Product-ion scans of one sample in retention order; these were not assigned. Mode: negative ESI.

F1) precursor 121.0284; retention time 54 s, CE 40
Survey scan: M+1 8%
Mass:
52.041,68.940,73.968,74.099,121.028
rel_int:
5,5,5,5,100

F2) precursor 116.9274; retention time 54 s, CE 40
Mass:
95.017,99.925,109.135,111.939,116.928
rel_int:
13,18,14,15,100

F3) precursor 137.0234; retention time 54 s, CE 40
Mass:
54.721,55.349,62.358
rel_int:
80,94,100

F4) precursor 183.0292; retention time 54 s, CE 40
Mass:
55.006,74.057,94.916,111.046,124.016,138.906,138.966,139.040,147.995,154.961,168.006,183.032
rel_int:
8,8,100,7,49,69,33,13,8,23,69,59

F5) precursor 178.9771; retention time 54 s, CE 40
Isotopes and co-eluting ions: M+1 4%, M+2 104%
Mass:
90.997,134.987,150.953,178.979
rel_int:
41,100,12,33

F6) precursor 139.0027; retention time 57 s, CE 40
Mass:
62.391,70.285,112.182
rel_int:
100,54,59

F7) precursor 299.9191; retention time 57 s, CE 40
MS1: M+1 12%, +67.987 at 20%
Mass:
63.056,144.073,187.944,217.154,217.181,231.933
rel_int:
19,21,32,100,70,35

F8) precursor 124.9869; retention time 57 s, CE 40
Mass:
58.202,67.225,71.195,80.525
rel_int:
100,92,86,86

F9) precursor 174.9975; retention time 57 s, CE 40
Mass:
118.965,146.960
rel_int:
31,100

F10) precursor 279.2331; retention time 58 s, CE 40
Mass:
56.938,96.960,232.926,279.237
rel_int:
21,20,26,100

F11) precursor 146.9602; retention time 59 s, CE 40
Mass:
55.798,62.383,62.387,63.214,95.780,139.552
rel_int:
76,100,71,73,70,79

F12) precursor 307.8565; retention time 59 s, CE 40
Mass:
87.008,214.108,214.134,215.929,243.880,300.979
rel_int:
18,28,100,9,8,30

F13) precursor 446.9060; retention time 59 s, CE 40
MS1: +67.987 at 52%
Mass:
174.956,196.978,214.097,214.142,214.158,300.988,371.140,386.113,391.842
rel_int:
78,60,100,62,47,77,52,56,54

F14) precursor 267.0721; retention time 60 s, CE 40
Mass:
99.973,142.947,198.937,220.847
rel_int:
62,84,100,87

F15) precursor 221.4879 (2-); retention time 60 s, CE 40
Mass:
92.995,152.979,158.924,174.920,191.000,192.928,197.136,202.916,206.024,217.166,300.979,348.975,418.244,419.457
rel_int:
12,8,13,32,15,100,9,9,23,66,13,9,9,10

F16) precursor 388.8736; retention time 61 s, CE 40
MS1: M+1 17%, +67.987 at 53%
Mass:
146.962,153.101,174.957,231.992,232.020,289.286,300.983,306.038,380.162
rel_int:
60,37,52,32,33,34,100,35,35

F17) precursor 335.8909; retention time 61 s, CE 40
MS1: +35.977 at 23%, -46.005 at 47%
Mass:
62.345,84.143,158.360,215.396,221.506,221.530,224.308,261.893,300.987
rel_int:
51,40,38,57,100,74,34,76,47

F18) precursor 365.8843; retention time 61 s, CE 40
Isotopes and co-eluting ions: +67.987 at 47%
Mass:
116.018,146.962,174.957,196.123,217.152,217.177,235.932,300.973,301.005,333.374
rel_int:
15,14,18,16,27,100,16,18,26,14

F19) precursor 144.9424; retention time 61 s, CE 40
Mass:
51.301,51.752,62.414,80.824,128.649
rel_int:
83,84,88,100,95

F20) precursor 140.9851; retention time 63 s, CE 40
Mass:
54.136,60.007,62.390,62.393,68.607,89.105,112.500
rel_int:
65,66,81,100,68,64,73

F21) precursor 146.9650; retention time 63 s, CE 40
Mass:
58.097,62.380,109.215
rel_int:
76,100,85

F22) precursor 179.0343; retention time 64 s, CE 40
Mass:
90.997,122.958,134.987,150.953,179.036
rel_int:
41,6,100,19,14

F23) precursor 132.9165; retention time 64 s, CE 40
Mass:
66.938,81.552,115.474
rel_int:
91,94,100

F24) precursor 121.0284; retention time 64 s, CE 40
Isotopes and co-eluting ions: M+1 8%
Mass:
52.154,62.244,101.457,121.028
rel_int:
4,4,5,100

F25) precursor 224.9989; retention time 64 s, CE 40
Mass:
59.013,89.018,89.024,157.013,179.057,217.881,225.001
rel_int:
37,25,100,26,53,30,30

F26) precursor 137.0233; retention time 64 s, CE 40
Mass:
54.114,81.058,83.488,88.302,105.642,109.939
rel_int:
82,89,79,73,100,80

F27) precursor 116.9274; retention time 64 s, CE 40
Mass:
62.357,73.959,98.364,103.921,108.621,108.637,116.927
rel_int:
16,14,14,17,14,13,100

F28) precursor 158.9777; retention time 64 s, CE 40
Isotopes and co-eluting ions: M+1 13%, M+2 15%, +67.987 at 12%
Mass:
70.998,86.993,102.988,114.987,130.983,158.977
rel_int:
6,11,29,8,100,7

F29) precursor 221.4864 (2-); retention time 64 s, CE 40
Mass:
53.800,54.599,96.273,152.980,156.909,158.924,174.918,176.935,191.000,192.928,193.931,206.024,300.989,404.293
rel_int:
11,10,10,12,12,15,52,13,15,100,16,31,17,10

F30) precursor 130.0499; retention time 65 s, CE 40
Mass:
60.033,62.341,62.411,69.324,74.086,82.597,119.527
rel_int:
66,86,100,69,80,85,76

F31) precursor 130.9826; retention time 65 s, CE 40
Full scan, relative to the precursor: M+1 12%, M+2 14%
Mass:
51.403,58.316,62.354,93.593,101.630,102.988,106.527,113.855
rel_int:
74,81,91,77,80,87,100,71

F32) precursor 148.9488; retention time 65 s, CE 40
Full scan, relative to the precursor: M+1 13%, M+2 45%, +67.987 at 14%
Mass:
52.825,62.361,67.364,74.324,92.229
rel_int:
90,95,94,84,100

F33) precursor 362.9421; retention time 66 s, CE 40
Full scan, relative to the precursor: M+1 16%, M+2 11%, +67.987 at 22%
Mass:
99.925,115.920,130.983,158.939,158.978,202.931,226.968,266.953,294.913,294.950,300.994,344.869
rel_int:
41,20,63,16,100,16,44,12,11,50,30,18

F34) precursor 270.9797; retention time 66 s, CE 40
Mass:
129.003,130.983,156.896,156.998,188.975,203.006,225.225,226.992,242.893,242.987,270.984
rel_int:
74,6,6,100,6,9,5,16,5,17,55

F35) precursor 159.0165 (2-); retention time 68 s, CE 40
Mass:
70.998,86.993,102.988,114.988,130.983
rel_int:
11,19,19,42,100

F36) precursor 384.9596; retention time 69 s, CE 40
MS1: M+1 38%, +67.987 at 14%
Mass:
54.042,57.948,114.989,129.003,130.983,156.998,214.992,226.991,242.988,270.980,300.973,301.012,334.951,384.965
rel_int:
5,5,5,46,5,66,11,27,16,100,10,11,6,13

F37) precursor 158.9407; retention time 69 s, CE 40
Mass:
70.998,86.993,102.988,114.988,130.983
rel_int:
13,23,25,41,100

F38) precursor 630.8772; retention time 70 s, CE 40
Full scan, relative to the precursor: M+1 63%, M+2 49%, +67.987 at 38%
Mass:
107.048,130.985,215.018,215.044,300.965,301.002,304.366,512.946
rel_int:
13,14,100,56,16,37,14,16

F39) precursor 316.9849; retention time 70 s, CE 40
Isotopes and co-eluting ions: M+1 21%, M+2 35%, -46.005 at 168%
Mass:
113.009,114.988,129.003,130.983,156.998,158.978,160.977,212.976,226.990,242.986,248.960,270.982,300.977,301.018
rel_int:
13,30,58,66,97,100,18,15,16,15,18,99,48,26

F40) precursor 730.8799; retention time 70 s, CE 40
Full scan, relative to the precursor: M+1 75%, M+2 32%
Mass:
60.939,158.979,215.929,300.988,345.908
rel_int:
9,16,100,28,10

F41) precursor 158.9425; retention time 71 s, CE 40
Mass:
70.998,86.993,102.988,114.988,130.983
rel_int:
13,23,24,40,100

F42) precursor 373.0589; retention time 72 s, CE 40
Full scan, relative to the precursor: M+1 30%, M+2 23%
Mass:
86.994,102.988,114.988,130.983,145.099,146.960,157.994,158.978,174.955,231.083,259.079,288.937,300.977,373.060
rel_int:
5,8,15,64,4,17,8,100,25,17,24,22,5,17

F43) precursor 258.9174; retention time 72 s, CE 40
Mass:
78.958,111.988,118.965,139.983,145.097,146.960,157.994,174.955,183.062,185.030,203.088,211.057,214.057,231.083
rel_int:
18,8,17,9,37,69,54,100,8,8,10,11,17,81

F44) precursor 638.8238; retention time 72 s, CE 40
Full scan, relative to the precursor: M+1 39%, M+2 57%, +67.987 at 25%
Mass:
57.889,79.074,216.114,270.696,300.979
rel_int:
13,12,100,13,32

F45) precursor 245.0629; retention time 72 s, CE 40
Mass:
86.993,88.990,102.988,104.985,114.988,116.985,130.983,132.980,157.994,158.978,160.978,216.968,217.068,245.063
rel_int:
8,10,12,16,12,15,63,94,5,62,100,11,5,9

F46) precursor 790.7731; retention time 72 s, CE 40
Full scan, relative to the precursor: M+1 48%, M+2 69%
Mass:
97.996,103.951,166.052,213.827,262.973,300.975,301.017,367.892,435.788
rel_int:
7,6,7,100,7,24,10,7,8

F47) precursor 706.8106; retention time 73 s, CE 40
Mass:
66.946,71.923,136.104,141.051,198.207,300.977,301.014,478.441
rel_int:
24,27,26,27,24,100,45,29

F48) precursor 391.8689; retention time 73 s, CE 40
Mass:
50.930,145.099,196.041,222.038,224.036,241.847,281.322,300.976,301.010,341.952,376.041
rel_int:
48,62,55,86,77,55,52,100,87,60,61

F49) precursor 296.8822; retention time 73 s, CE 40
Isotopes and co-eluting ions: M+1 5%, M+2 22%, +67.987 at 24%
Mass:
128.958,214.186
rel_int:
100,8

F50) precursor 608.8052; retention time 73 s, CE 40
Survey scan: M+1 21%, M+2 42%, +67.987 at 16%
Mass:
62.413,62.417,110.973,206.693,214.585,214.611,300.985,377.165,378.508
rel_int:
20,28,15,15,100,83,52,14,15

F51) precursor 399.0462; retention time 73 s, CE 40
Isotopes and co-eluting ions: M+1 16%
Mass:
78.958,104.972,116.985,145.098,152.996,158.977,171.006,300.975,399.047
rel_int:
100,10,12,17,19,11,95,14,59

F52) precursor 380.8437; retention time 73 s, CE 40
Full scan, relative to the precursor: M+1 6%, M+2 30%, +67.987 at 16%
Mass:
128.959,212.920
rel_int:
100,5

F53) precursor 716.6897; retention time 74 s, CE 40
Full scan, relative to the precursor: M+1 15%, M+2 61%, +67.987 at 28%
Mass:
128.958,196.816,201.883,213.920,213.958,213.968,213.990,214.014,214.047,296.886,300.980
rel_int:
54,12,10,12,20,16,100,56,11,19,44

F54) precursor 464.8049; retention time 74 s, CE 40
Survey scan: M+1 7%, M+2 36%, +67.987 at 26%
Mass:
128.958,212.920,296.881
rel_int:
100,12,4

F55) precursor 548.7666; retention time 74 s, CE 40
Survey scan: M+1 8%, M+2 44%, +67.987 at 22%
Mass:
128.959,212.921,296.882
rel_int:
100,16,25

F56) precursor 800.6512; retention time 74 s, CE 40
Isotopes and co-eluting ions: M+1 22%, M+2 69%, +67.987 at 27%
Mass:
76.094,113.149,128.959,161.879,300.983,473.830
rel_int:
41,48,96,50,100,52

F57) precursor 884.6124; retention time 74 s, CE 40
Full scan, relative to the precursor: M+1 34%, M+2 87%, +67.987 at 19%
Mass:
67.917,73.029,128.960,296.885,301.002,435.994,605.781,626.032
rel_int:
45,47,100,70,72,48,47,43

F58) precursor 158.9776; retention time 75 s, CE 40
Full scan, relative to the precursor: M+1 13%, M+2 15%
Mass:
70.998,75.008,86.993,102.988,114.988,130.983,158.978
rel_int:
4,5,11,31,10,100,8

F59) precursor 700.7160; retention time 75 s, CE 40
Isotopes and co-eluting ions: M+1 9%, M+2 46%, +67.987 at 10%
Mass:
90.963,112.985,120.927,196.947,280.826,280.912,300.968,301.011
rel_int:
26,63,35,29,27,39,84,100

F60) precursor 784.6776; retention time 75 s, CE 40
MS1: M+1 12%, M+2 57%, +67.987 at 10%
Mass:
112.985,138.043,239.913,250.204,300.973,301.016,304.751,710.134
rel_int:
19,16,15,17,100,44,16,40

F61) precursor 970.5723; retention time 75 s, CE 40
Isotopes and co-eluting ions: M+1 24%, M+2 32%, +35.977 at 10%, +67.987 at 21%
Mass:
107.025,159.119,159.893,300.990,431.854,710.210
rel_int:
9,14,10,100,11,20

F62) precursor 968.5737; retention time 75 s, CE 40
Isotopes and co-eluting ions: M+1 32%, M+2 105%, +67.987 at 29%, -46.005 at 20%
Mass:
128.961,259.713,300.996,526.141,710.791
rel_int:
11,12,100,12,22

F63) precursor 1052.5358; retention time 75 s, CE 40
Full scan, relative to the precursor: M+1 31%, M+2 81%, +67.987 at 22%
Mass:
88.999,136.848,300.977,301.014
rel_int:
41,37,100,62

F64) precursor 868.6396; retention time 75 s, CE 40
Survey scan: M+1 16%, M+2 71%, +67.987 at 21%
Mass:
300.974,452.823,552.006,864.386
rel_int:
100,30,32,33

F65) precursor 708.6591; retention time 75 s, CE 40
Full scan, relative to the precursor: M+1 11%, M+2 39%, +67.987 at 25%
Mass:
64.091,118.930,137.013,213.202,300.975,301.017
rel_int:
18,25,19,21,100,36

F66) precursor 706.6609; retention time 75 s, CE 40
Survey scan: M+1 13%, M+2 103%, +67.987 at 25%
Mass:
300.970,301.014,309.283,466.701,604.583
rel_int:
100,88,24,29,28

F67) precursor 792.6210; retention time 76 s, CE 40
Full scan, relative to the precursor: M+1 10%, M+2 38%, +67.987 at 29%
Mass:
55.269,69.420,193.457,221.506,221.527,221.551,300.968,301.022,303.882
rel_int:
35,35,37,42,81,52,100,56,32

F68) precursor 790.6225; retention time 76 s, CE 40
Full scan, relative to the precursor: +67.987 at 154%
Mass:
208.909,213.968,213.994,234.079,300.971,301.010,471.425
rel_int:
8,100,27,8,15,18,8

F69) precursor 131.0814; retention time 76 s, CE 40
Mass:
62.372,68.957,80.291,86.293,96.288,98.135
rel_int:
100,68,70,65,78,66

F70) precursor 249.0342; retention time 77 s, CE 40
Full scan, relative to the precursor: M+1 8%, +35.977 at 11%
Mass:
78.958,96.968,110.898,112.895,131.082,156.078,173.104,211.084,249.037
rel_int:
5,9,12,25,100,5,84,4,4

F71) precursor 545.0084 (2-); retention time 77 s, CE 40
Mass:
78.959,92.927,94.924,96.969,108.901,110.898,112.896,131.083,173.105,217.997,258.764,358.726,432.653,434.650
rel_int:
8,18,21,6,100,90,10,8,8,14,18,10,26,26

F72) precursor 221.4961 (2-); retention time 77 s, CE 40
Mass:
78.958,109.040,120.013,127.050,128.036,134.028,145.061,148.062,161.906,162.042,175.012,206.023,217.994
rel_int:
5,6,4,16,8,12,100,5,9,5,4,7,8

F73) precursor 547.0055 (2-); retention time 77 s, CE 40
Mass:
92.927,94.925,108.901,110.898,112.895,131.045,173.105,204.982,258.768,260.765,300.974,432.660,434.651,436.654
rel_int:
32,14,73,100,31,18,12,14,10,14,11,10,27,13

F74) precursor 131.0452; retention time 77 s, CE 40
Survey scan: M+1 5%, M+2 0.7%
Mass:
58.842,62.433,75.472,108.696,120.535
rel_int:
47,100,46,55,47

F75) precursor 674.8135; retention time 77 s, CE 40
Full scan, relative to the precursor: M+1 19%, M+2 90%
Mass:
71.069,108.902,110.899,130.999,219.765,300.981,301.040,427.120,467.297
rel_int:
32,96,55,32,36,100,33,32,31

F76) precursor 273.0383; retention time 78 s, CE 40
Mass:
78.958,96.969,107.947,110.984,136.918,219.192,219.213,219.233,241.012,273.038
rel_int:
43,2,2,45,2,3,4,3,17,100

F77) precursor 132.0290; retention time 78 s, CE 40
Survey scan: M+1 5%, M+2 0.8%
Mass:
61.714,117.772,120.440,124.513
rel_int:
100,99,100,90

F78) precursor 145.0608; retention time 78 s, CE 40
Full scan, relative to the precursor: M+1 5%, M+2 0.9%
Mass:
53.075,58.263,62.373,84.806,93.801,109.436,117.779
rel_int:
74,72,100,77,73,74,77

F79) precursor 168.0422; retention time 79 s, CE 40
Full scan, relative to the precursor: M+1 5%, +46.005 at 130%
Mass:
78.958,79.956,96.959
rel_int:
100,5,64

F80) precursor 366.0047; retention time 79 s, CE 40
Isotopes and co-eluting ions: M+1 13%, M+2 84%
Mass:
78.959,108.901,195.050,242.080,300.979
rel_int:
4,100,12,9,7

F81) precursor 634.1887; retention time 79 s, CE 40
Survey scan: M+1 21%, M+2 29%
Mass:
78.958,86.005,194.122,242.079,264.909,266.898,292.076,300.976,377.092,445.848
rel_int:
33,19,21,100,22,22,36,66,22,22

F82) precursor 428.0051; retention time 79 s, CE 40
Mass:
78.958,89.035,94.925,96.969,108.902,132.042,152.995,168.045,170.901,171.008,242.079,245.046,292.076,300.992
rel_int:
42,7,6,95,10,6,9,7,100,9,40,9,7,33

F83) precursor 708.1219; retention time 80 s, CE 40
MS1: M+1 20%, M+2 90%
Mass:
77.871,108.902,135.878,200.200,291.097,300.994,319.996,440.937,705.981
rel_int:
26,52,23,31,28,100,26,30,30

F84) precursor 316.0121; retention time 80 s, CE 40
Mass:
78.958,92.928,96.969,132.031,152.997,154.061,154.899,168.029,168.042,241.963,242.080,301.006
rel_int:
53,6,6,4,13,22,5,7,37,4,100,6

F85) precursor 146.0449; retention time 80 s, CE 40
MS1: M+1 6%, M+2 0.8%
Mass:
62.352,71.537,97.599,108.039
rel_int:
91,80,82,100

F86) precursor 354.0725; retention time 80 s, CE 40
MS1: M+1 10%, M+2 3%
Mass:
78.958,96.968,354.072
rel_int:
32,100,4

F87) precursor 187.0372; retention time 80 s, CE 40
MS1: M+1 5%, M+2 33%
Mass:
78.958,110.985,125.097,131.082,187.040
rel_int:
18,8,15,100,30

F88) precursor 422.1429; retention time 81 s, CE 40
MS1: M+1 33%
Mass:
75.008,78.958,96.968,150.980,151.984,165.040,241.013,242.018,270.300,300.996,353.299,388.061
rel_int:
21,100,65,14,12,94,19,15,10,23,11,10

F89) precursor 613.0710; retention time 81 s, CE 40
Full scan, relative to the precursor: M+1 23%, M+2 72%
Mass:
65.974,108.901,123.098,300.991,506.903,516.577,539.141
rel_int:
7,100,8,35,7,7,11

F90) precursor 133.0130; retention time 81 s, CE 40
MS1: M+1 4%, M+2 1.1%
Mass:
53.551,57.198,58.807,115.004
rel_int:
75,66,71,100

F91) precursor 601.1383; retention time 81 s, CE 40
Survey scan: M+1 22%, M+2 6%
Mass:
78.958,96.968,601.140
rel_int:
43,100,11

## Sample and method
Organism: Triticum aestivum
Mass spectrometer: Thermo Q Exactive HF-X Orbitrap
Method: negative polarity, C18
Material: grain
Strain: Zhoumai 22
Extract: 80% methanol
Sample: cultivar: ZM22; sample source: wheat grains
Title: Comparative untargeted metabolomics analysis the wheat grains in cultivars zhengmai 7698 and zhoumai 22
